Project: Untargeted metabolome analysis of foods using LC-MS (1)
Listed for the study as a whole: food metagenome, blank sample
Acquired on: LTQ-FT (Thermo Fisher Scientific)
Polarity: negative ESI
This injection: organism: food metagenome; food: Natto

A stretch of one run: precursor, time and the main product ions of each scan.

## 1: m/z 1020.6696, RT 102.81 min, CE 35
452.441 3; 678.644 7; 679.583 15; 680.654 6; 777.612 3; 985.588 10
986.666 8; 1003.641 100; 1004.656 64

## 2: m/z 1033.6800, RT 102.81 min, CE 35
1016.511 100

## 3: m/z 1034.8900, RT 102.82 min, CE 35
339.385 5; 452.355 4; 692.557 18; 859.629 3; 998.697 14; 1016.616 100
1017.733 7

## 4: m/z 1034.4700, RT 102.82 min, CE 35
339.355 5; 452.350 5; 692.561 19; 776.440 3; 998.692 15; 1016.626 100

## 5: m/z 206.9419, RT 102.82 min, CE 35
151.066 100

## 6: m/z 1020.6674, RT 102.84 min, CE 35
339.323 5; 678.529 21; 776.461 3; 984.616 13; 1002.623 100

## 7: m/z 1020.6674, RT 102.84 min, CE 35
339.261 5; 452.360 5; 678.567 24; 679.568 16; 776.363 5; 984.580 11
985.651 15; 1002.646 100; 1003.706 98

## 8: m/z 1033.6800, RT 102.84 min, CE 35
903.995 100; 907.119 61

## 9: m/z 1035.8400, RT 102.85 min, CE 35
339.288 3; 692.618 8; 693.628 14; 999.705 15; 1017.593 100

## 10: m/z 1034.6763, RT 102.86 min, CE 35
339.221 5; 452.412 6; 692.590 20; 998.609 15; 1016.610 100

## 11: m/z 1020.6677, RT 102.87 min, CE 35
339.225 4; 678.537 18; 984.702 14; 1002.607 100

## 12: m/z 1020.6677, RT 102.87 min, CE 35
339.361 7; 452.413 3; 678.547 22; 679.541 16; 776.435 4; 984.663 9
985.668 14; 1002.650 81; 1003.625 100

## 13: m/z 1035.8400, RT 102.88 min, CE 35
692.658 5; 693.581 12; 999.611 14; 1017.564 100

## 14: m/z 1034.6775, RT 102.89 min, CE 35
339.297 4; 452.383 5; 692.573 18; 998.693 15; 1016.598 100

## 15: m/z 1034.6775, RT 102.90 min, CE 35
339.280 4; 452.419 3; 692.533 6; 693.650 17; 694.603 4; 999.624 12
1000.732 6; 1017.626 100; 1018.646 43

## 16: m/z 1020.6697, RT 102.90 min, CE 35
339.322 5; 452.457 3; 678.550 22; 984.686 14; 1002.639 100

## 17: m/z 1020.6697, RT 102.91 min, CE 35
339.282 5; 452.275 4; 678.619 26; 679.678 11; 776.517 4; 984.681 11
985.740 11; 1002.663 100; 1003.642 74

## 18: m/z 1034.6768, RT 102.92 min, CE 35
339.354 5; 452.418 5; 692.664 21; 794.596 3; 998.764 13; 1016.602 100

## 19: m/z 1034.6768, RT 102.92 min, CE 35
339.251 5; 452.327 6; 692.604 20; 693.660 10; 776.580 3; 794.507 3
998.659 12; 999.738 10; 1016.626 100; 1017.652 68

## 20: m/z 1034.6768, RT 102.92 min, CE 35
692.551 6; 693.606 16; 694.590 5; 999.645 12; 1000.660 6; 1017.617 100
1018.616 51

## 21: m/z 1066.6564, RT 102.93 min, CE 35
339.223 4; 470.276 5; 724.507 14; 812.558 3; 1030.566 13; 1048.569 100

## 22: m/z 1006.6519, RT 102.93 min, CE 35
452.361 5; 664.530 8; 678.631 11; 970.641 9; 987.873 10; 988.629 100

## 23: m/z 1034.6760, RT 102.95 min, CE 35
339.280 4; 452.422 4; 453.510 3; 692.698 8; 693.662 17; 694.612 6
999.693 11; 1000.620 8; 1017.640 100; 1018.629 65

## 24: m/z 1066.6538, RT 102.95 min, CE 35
339.243 5; 470.342 5; 724.548 14; 794.518 4; 812.563 4; 1030.573 18
1048.556 100

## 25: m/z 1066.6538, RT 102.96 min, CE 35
339.236 5; 470.305 5; 724.548 12; 725.583 11; 794.454 4; 812.581 3
1030.639 10; 1031.548 16; 1048.600 65; 1049.623 100

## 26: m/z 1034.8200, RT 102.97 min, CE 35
339.286 5; 452.379 4; 692.577 20; 998.639 12; 1016.648 100

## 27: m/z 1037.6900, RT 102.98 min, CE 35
692.702 3; 693.654 8; 694.631 10; 1000.640 12; 1001.672 5; 1018.677 100
1019.641 30

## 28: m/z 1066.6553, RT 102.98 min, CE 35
339.366 4; 470.398 5; 724.522 16; 794.377 4; 812.527 3; 1030.596 17
1048.573 100

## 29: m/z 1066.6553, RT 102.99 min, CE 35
339.273 5; 470.377 6; 724.550 16; 725.553 12; 794.429 4; 812.439 4
1030.654 13; 1031.725 15; 1048.608 84; 1049.587 100

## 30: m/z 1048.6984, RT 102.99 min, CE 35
706.632 21; 1012.647 15; 1030.613 100
